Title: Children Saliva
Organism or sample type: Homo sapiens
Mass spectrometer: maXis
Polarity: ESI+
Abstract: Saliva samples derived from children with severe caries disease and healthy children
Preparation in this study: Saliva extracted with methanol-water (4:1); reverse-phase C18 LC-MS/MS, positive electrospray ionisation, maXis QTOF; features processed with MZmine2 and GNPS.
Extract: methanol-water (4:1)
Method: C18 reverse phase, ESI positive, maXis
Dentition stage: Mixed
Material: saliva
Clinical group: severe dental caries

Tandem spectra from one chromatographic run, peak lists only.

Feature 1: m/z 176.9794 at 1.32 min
(88.986,14)
(97.967,13)
(106.992,68)
(114.972,10)
(116.973,31)
(124.969,12)
(125.004,23)
(128.954,12)
(130.008,17)
(134.987,15)
(141.967,19)
(158.002,100)
(158.970,27)
(176.981,9)

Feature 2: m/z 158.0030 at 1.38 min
(106.931,23)
(106.992,100)
(107.021,8)
(114.092,18)
(114.971,26)
(116.980,39)
(117.980,16)
(128.950,24)
(131.973,13)
(139.971,17)
(141.958,22)
(158.001,57)

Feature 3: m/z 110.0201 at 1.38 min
(87.004,27)
(90.010,45)
(99.010,32)
(110.020,100)

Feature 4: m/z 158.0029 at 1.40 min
(88.967,21)
(97.967,20)
(98.951,22)
(99.080,18)
(106.991,66)
(111.966,17)
(113.962,18)
(114.969,22)
(116.976,80)
(117.061,17)
(117.934,42)
(125.001,40)
(128.954,27)
(135.002,24)
(148.013,14)
(158.005,100)

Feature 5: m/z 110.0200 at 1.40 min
(87.005,100)
(90.007,34)
(96.001,15)
(96.941,7)
(98.996,27)
(99.014,42)
(110.021,71)

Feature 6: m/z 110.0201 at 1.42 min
(87.004,60)
(95.952,44)
(99.015,54)
(110.021,100)

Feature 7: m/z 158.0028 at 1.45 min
(95.972,20)
(106.994,100)
(114.096,3)
(116.975,77)
(125.008,10)
(133.971,21)
(135.946,15)
(158.000,77)

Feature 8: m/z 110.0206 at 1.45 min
(77.998,51)
(90.007,80)
(90.902,87)
(98.861,30)
(99.015,100)
(102.033,97)
(110.020,97)

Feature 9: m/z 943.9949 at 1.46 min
(294.010,11)
(581.943,6)
(614.734,5)
(641.516,12)
(648.499,10)
(694.572,9)
(789.955,6)
(815.369,5)
(896.014,14)
(929.768,3)
(943.989,100)

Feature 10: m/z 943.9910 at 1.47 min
(196.091,6)
(295.014,5)
(518.887,4)
(571.941,6)
(639.851,9)
(663.178,11)
(677.243,5)
(860.853,5)
(943.993,100)

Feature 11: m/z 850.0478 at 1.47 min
(224.100,7)
(259.967,5)
(299.925,5)
(317.940,5)
(319.933,8)
(391.946,5)
(441.991,5)
(452.931,6)
(471.964,7)
(501.947,5)
(524.278,6)
(537.635,5)
(627.996,5)
(655.983,7)
(675.975,16)
(808.001,100)
(808.997,20)
(850.044,39)

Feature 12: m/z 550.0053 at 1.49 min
(115.966,22)
(116.965,13)
(133.969,33)
(212.922,13)
(247.934,13)
(265.899,19)
(311.162,17)
(348.073,16)
(387.275,16)
(397.171,21)
(509.483,12)
(517.991,27)
(526.989,100)
(527.481,13)
(535.409,14)
(536.988,17)
(538.482,22)
(539.494,19)

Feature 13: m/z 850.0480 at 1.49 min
(225.926,5)
(227.927,4)
(227.985,6)
(248.917,6)
(294.772,4)
(339.944,8)
(351.955,7)
(365.734,4)
(419.006,4)
(452.923,6)
(543.954,5)
(563.962,4)
(676.958,5)
(686.771,4)
(807.935,5)
(807.992,100)
(809.005,12)
(817.038,5)

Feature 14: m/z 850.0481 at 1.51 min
(226.098,7)
(299.927,4)
(322.980,5)
(340.933,4)
(411.938,7)
(418.857,6)
(433.940,6)
(474.005,4)
(521.015,6)
(583.977,5)
(675.973,11)
(695.999,4)
(792.935,5)
(808.001,100)
(808.099,4)
(808.997,17)
(810.002,6)
(850.046,55)

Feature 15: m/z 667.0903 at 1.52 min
(226.973,4)
(227.926,4)
(229.921,6)
(243.930,3)
(248.906,5)
(274.937,4)
(290.929,5)
(292.946,6)
(394.973,3)
(455.984,3)
(457.978,3)
(496.013,4)
(504.216,3)
(540.009,16)
(577.281,3)
(622.028,100)
(622.248,5)
(623.029,13)

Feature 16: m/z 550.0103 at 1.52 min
(115.963,28)
(184.951,23)
(250.907,30)
(254.101,19)
(256.969,23)
(257.040,15)
(293.033,30)
(310.221,24)
(321.929,14)
(375.234,20)
(402.898,17)
(411.937,14)
(465.024,18)
(516.084,20)
(525.996,20)
(526.999,100)
(538.498,39)
(550.011,17)

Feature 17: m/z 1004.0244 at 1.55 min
(305.223,31)
(385.666,31)
(569.984,32)
(676.368,5)
(706.667,22)
(815.402,27)
(850.718,24)
(922.072,11)
(943.997,100)
(945.020,36)
(982.028,17)
(1000.955,10)

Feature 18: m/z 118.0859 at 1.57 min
(91.054,75)
(99.079,61)
(108.958,100)

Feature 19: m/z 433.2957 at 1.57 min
(164.983,15)
(181.975,21)
(183.967,4)
(195.988,19)
(212.037,22)
(244.047,14)
(256.120,22)
(267.108,22)
(281.105,17)
(288.816,15)
(344.195,5)
(391.218,20)
(407.763,4)
(431.216,16)
(433.301,100)

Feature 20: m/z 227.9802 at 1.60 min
(141.958,24)
(142.964,22)
(145.926,39)
(147.929,15)
(163.946,23)
(171.120,40)
(186.960,100)
(197.007,30)
(204.969,78)
(211.923,34)
(227.984,20)

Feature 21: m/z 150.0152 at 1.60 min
(80.991,29)
(91.055,23)
(107.002,19)
(131.928,24)
(132.001,100)
(132.067,5)
(133.092,19)
(133.958,19)
(150.016,36)

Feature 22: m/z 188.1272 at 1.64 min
(97.972,35)
(104.065,29)
(104.076,32)
(117.935,27)
(119.980,27)
(121.966,30)
(128.098,26)
(130.965,19)
(144.984,30)
(145.937,24)
(145.989,12)
(147.110,28)
(163.122,39)
(163.936,100)
(165.994,20)
(166.145,5)
(181.951,23)
(188.123,66)

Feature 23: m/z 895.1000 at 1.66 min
(227.925,19)
(228.903,19)
(299.928,12)
(359.952,11)
(471.966,19)
(500.985,12)
(587.000,18)
(756.747,17)
(771.770,11)
(790.978,12)
(793.611,11)
(808.007,100)
(808.955,13)
(809.026,18)
(810.006,17)
(848.243,19)
(850.049,22)
(851.042,13)

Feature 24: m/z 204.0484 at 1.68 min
(96.963,7)
(104.063,15)
(118.942,11)
(128.950,14)
(142.001,9)
(158.002,7)
(163.940,9)
(175.111,8)
(181.942,8)
(184.994,13)
(185.099,8)
(186.112,38)
(186.956,45)
(187.023,79)
(187.949,5)
(188.105,7)
(188.134,9)
(204.051,100)

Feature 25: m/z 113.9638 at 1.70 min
(109.940,13)
(113.963,100)

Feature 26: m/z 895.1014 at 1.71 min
(224.033,5)
(231.137,12)
(299.925,8)
(507.846,14)
(583.976,9)
(594.015,6)
(618.943,6)
(675.977,6)
(676.988,13)
(695.995,6)
(794.620,9)
(808.008,100)
(809.000,12)
(816.596,4)
(830.188,16)
(850.046,40)
(851.053,3)
(852.061,7)

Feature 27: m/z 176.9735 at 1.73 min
(104.011,24)
(106.998,35)
(116.974,17)
(128.952,13)
(132.011,24)
(146.961,12)
(150.018,17)
(158.008,100)
(158.147,6)
(158.961,49)
(159.968,17)
(176.975,16)

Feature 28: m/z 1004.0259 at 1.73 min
(201.984,10)
(467.772,15)
(565.953,8)
(575.939,11)
(728.800,12)
(767.855,10)
(864.726,10)
(870.717,23)
(943.981,100)
(945.039,24)

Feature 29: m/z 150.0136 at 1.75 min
(89.055,23)
(90.900,30)
(90.980,30)
(91.052,40)
(104.025,28)
(132.001,100)
(134.050,22)
(140.944,22)
(150.015,75)

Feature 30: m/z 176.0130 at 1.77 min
(87.090,7)
(106.994,21)
(116.976,7)
(117.954,9)
(128.952,19)
(129.932,2)
(133.926,12)
(149.026,10)
(154.063,10)
(156.967,8)
(158.000,100)
(158.115,7)
(158.963,13)
(159.014,4)
(160.052,3)
(176.011,58)

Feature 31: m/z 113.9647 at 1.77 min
(86.059,31)
(95.976,24)
(100.945,26)
(113.967,100)

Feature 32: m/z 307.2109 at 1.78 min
(125.136,100)
(155.017,52)
(160.971,52)
(164.874,89)
(187.001,67)
(221.102,72)
(222.099,59)
(223.108,55)
(225.181,17)
(238.973,61)
(268.961,55)
(289.118,50)
(289.216,78)
(290.819,19)
(305.247,70)

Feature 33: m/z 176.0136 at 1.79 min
(96.960,8)
(106.990,15)
(116.979,8)
(145.007,4)
(151.937,13)
(158.000,100)
(172.034,7)
(176.013,16)

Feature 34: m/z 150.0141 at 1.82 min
(88.014,38)
(113.965,19)
(131.929,14)
(132.003,100)

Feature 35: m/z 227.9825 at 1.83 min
(93.076,21)
(129.948,15)
(142.963,9)
(145.929,13)
(163.937,10)
(169.973,29)
(182.998,25)
(186.956,100)
(187.024,14)
(187.997,15)
(188.969,9)
(197.989,14)
(204.967,16)
(214.018,13)

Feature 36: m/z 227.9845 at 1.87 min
(95.084,33)
(97.099,18)
(130.968,23)
(145.927,11)
(163.074,5)
(163.946,41)
(165.085,20)
(170.081,18)
(186.963,100)
(195.095,17)
(204.966,12)

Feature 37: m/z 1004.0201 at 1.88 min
(285.872,15)
(370.228,18)
(416.846,10)
(502.166,15)
(530.818,8)
(554.194,13)
(580.749,8)
(582.957,12)
(760.233,12)
(803.863,12)
(830.088,11)
(922.004,8)
(931.851,10)
(943.928,8)
(943.994,100)
(944.143,11)
(945.022,7)
(1000.930,8)

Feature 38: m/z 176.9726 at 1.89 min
(106.992,45)
(116.973,28)
(120.141,5)
(125.001,66)
(128.951,20)
(132.000,19)
(135.946,19)
(140.107,8)
(150.015,22)
(158.004,100)
(158.961,19)
(160.005,26)
(169.977,15)

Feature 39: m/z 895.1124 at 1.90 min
(361.071,14)
(503.956,24)
(538.618,14)
(563.972,17)
(595.878,12)
(604.875,13)
(639.081,10)
(655.964,11)
(675.991,10)
(687.781,12)
(693.993,17)
(728.477,10)
(807.997,100)
(808.075,12)
(810.039,11)
(819.709,11)
(850.050,26)
(862.948,10)

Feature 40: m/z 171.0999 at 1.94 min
(125.983,10)
(130.967,10)
(131.927,15)
(148.019,15)
(151.945,11)
(162.006,15)
(171.098,100)

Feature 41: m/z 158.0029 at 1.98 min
(95.975,11)
(106.992,96)
(107.016,5)
(113.963,7)
(114.091,7)
(114.972,6)
(116.975,42)
(117.933,5)
(125.003,83)
(128.950,17)
(130.009,8)
(135.946,11)
(139.967,11)
(141.090,10)
(141.959,9)
(146.965,6)
(148.020,5)
(158.003,100)

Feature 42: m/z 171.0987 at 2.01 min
(97.093,17)
(112.956,11)
(113.057,12)
(130.005,22)
(132.001,12)
(148.018,15)
(158.969,20)
(171.098,100)

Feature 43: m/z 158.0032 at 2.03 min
(106.993,100)
(114.092,16)
(116.977,87)
(117.981,20)
(124.982,19)
(125.002,37)
(141.956,36)
(158.003,90)

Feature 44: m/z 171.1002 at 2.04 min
(105.963,18)
(126.095,13)
(126.945,16)
(130.009,38)
(148.017,17)
(153.087,8)
(171.099,100)

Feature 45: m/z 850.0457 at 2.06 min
(228.914,7)
(236.964,11)
(245.937,7)
(338.951,6)
(451.950,8)
(453.875,9)
(563.960,8)
(596.603,6)
(655.973,18)
(675.978,17)
(684.811,7)
(694.017,7)
(695.979,7)
(761.747,7)
(807.997,100)
(808.128,7)
(809.012,17)
(850.055,59)

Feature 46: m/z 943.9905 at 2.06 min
(535.505,3)
(706.300,22)
(877.798,11)
(943.992,100)

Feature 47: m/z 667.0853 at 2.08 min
(155.025,8)
(225.933,4)
(227.922,4)
(289.942,13)
(290.933,9)
(306.841,6)
(321.974,4)
(351.966,4)
(393.966,8)
(395.975,6)
(415.966,4)
(426.963,4)
(476.001,4)
(540.064,4)
(558.014,4)
(622.028,100)
(623.032,19)
(624.036,4)

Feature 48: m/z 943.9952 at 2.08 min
(267.162,15)
(351.880,19)
(461.833,19)
(495.784,14)
(570.814,13)
(722.982,16)
(791.001,26)
(944.009,100)

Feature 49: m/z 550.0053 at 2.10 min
(115.960,24)
(133.965,19)
(208.966,7)
(418.908,6)
(466.369,8)
(470.992,6)
(497.706,8)
(509.028,6)
(509.495,7)
(517.983,6)
(523.978,7)
(526.478,6)
(526.991,100)
(527.493,14)
(537.005,8)
(538.502,39)
(539.996,6)
(541.911,5)

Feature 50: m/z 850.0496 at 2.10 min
(194.988,9)
(229.921,6)
(232.935,6)
(236.962,7)
(291.110,6)
(412.928,7)
(436.922,5)
(471.963,9)
(515.951,6)
(563.969,11)
(583.973,8)
(675.964,8)
(676.027,6)
(688.816,7)
(732.219,6)
(808.006,100)
(809.003,26)
(850.045,18)

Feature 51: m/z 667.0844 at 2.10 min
(250.920,6)
(270.977,3)
(274.930,3)
(351.962,3)
(354.933,3)
(391.978,4)
(418.916,4)
(452.763,3)
(455.969,3)
(457.987,4)
(473.196,5)
(476.004,3)
(540.010,10)
(558.021,6)
(610.795,5)
(622.029,100)
(623.025,23)
(665.118,3)

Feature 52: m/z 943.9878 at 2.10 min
(441.025,5)
(462.186,12)
(570.110,6)
(644.001,4)
(651.689,8)
(701.957,2)
(717.767,7)
(726.176,8)
(808.021,4)
(812.776,9)
(827.193,5)
(891.962,8)
(902.991,7)
(943.994,100)

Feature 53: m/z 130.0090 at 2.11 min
(90.946,14)
(111.079,50)
(113.965,60)
(119.057,9)
(130.006,100)

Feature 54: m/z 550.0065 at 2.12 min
(115.961,91)
(133.969,28)
(321.933,21)
(391.937,17)
(462.995,18)
(482.496,30)
(508.979,30)
(509.498,14)
(510.092,14)
(515.957,21)
(521.724,17)
(525.990,23)
(526.502,21)
(526.994,100)
(537.497,15)
(538.514,19)
(541.968,18)
(544.949,21)

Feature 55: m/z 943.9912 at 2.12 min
(183.094,13)
(479.670,5)
(484.869,18)
(527.834,13)
(561.257,14)
(666.261,15)
(667.335,6)
(718.014,12)
(721.946,14)
(726.625,5)
(786.845,10)
(849.390,3)
(897.465,16)
(899.140,14)
(943.983,100)

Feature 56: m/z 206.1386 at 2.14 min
(135.950,6)
(145.936,7)
(152.972,5)
(163.939,8)
(186.953,20)
(189.009,6)
(206.141,100)

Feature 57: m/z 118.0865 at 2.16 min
(101.017,5)
(118.087,100)

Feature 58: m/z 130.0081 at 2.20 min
(110.021,100)
(113.964,69)
(124.956,53)

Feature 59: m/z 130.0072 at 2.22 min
(78.999,21)
(86.084,17)
(88.906,17)
(90.005,30)
(98.019,27)
(99.012,25)
(110.017,19)
(111.099,5)
(113.963,22)
(122.018,23)
(130.008,100)

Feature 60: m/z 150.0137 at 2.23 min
(90.940,7)
(132.004,100)
(150.012,47)

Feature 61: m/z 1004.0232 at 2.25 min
(522.923,3)
(552.002,10)
(554.519,10)
(579.653,10)
(600.899,4)
(641.039,13)
(644.926,10)
(655.695,9)
(669.777,5)
(774.207,14)
(812.111,6)
(864.929,13)
(922.049,10)
(943.989,100)
(945.004,55)
(945.794,3)

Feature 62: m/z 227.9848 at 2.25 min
(114.970,13)
(128.945,19)
(144.964,16)
(145.928,26)
(149.136,18)
(186.957,100)
(196.106,17)
(204.966,41)

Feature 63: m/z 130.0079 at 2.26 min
(86.018,88)
(111.021,100)
(113.047,96)
(113.061,69)
(115.004,37)

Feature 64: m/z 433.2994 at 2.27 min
(115.959,17)
(164.996,19)
(178.998,20)
(210.991,13)
(231.012,17)
(247.012,13)
(249.090,26)
(266.894,22)
(267.922,13)
(268.818,15)
(292.128,18)
(293.062,13)
(304.036,17)
(304.879,18)
(318.932,11)
(413.035,14)
(418.239,15)
(433.296,100)

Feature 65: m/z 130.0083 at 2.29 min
(88.953,40)
(97.008,22)
(113.057,13)
(130.007,100)

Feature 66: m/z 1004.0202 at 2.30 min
(351.933,14)
(446.829,9)
(477.881,16)
(535.820,19)
(591.789,9)
(629.063,5)
(725.630,14)
(755.914,5)
(772.299,9)
(872.776,14)
(890.426,7)
(894.822,8)
(901.998,6)
(922.025,6)
(936.037,10)
(943.998,100)
(944.989,15)
(946.034,12)

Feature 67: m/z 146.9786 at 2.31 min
(88.974,24)
(93.038,20)
(121.965,19)
(123.966,15)
(124.017,23)
(128.949,21)
(129.981,4)
(130.007,100)
(130.990,21)
(146.981,46)

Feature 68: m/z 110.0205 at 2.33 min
(77.998,62)
(87.003,48)
(90.007,55)
(99.010,22)
(110.021,100)

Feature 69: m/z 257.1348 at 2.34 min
(128.981,60)
(151.072,100)
(152.073,72)
(163.098,57)
(193.032,62)
(195.104,57)
(196.096,65)
(197.117,64)
(207.899,63)
(210.966,20)
(215.960,38)
(234.953,51)
(241.181,53)

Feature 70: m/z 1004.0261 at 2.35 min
(157.046,23)
(174.079,18)
(514.660,18)
(655.670,15)
(709.828,34)
(715.766,17)
(768.545,16)
(789.973,24)
(833.892,16)
(851.517,15)
(865.406,15)
(923.039,20)
(924.340,26)
(940.685,19)
(944.000,100)
(944.079,25)
(944.994,76)
(947.005,18)

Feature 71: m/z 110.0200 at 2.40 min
(87.006,26)
(93.978,21)
(96.010,17)
(99.015,27)
(99.949,11)
(100.013,23)
(108.019,23)
(110.020,100)

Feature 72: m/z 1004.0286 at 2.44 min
(86.094,10)
(234.122,10)
(527.503,14)
(618.663,11)
(643.995,11)
(684.309,7)
(692.659,9)
(727.140,6)
(731.009,6)
(744.748,11)
(792.611,10)
(822.373,15)
(868.137,8)
(875.400,9)
(922.011,6)
(943.991,100)
(948.392,8)
(984.430,7)

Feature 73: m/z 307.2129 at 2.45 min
(137.007,9)
(171.016,9)
(201.168,9)
(230.051,7)
(243.101,3)
(247.939,7)
(260.058,6)
(261.122,4)
(271.041,8)
(278.075,8)
(282.890,10)
(286.104,6)
(289.208,9)
(289.273,15)
(307.214,100)

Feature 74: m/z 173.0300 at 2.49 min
(104.009,12)
(131.931,100)
(132.004,16)
(132.931,18)
(139.111,16)
(148.976,10)
(149.055,11)
(149.942,47)
(156.102,18)
(168.027,4)
